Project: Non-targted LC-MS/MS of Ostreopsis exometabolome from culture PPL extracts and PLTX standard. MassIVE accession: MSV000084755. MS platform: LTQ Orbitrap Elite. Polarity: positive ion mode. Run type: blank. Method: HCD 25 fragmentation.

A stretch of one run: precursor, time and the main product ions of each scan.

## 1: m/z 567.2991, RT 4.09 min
567.2979; 1000
565.2805; 184

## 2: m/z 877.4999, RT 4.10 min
877.4974; 1000
229.1194; 6
215.1395; 6
201.1233; 5
136.0758; 6
129.1021; 7
120.0807; 10
86.0963; 19

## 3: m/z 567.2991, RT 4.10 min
567.2971; 1000
565.3268; 130
509.2927; 984
507.2839; 115
465.2663; 55

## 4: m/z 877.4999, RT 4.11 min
877.4978; 1000

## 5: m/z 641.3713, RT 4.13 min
641.3716; 1000
639.3566; 19

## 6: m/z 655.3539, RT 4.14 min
655.3497; 1000
653.3338; 45
611.3236; 57
597.3480; 36
596.3348; 22
595.3307; 112
567.2985; 42
551.3025; 21
523.2715; 22
479.2462; 24
435.2192; 21
417.2465; 25
373.2186; 25
329.1929; 18

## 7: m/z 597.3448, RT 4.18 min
597.3447; 1000
553.3195; 9

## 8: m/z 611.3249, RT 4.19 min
611.3244; 1000
553.3204; 6

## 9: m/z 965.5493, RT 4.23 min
965.5486; 1000
963.5297; 30
948.3695; 7
945.4645; 5

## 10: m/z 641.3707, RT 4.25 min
641.3712; 1000
597.3458; 10

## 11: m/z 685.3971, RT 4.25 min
685.3966; 1000

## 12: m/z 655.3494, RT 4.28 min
655.3504; 1000
558.3635; 7
557.3583; 18
540.3500; 6
539.3478; 9
133.0850; 6
86.0961; 7
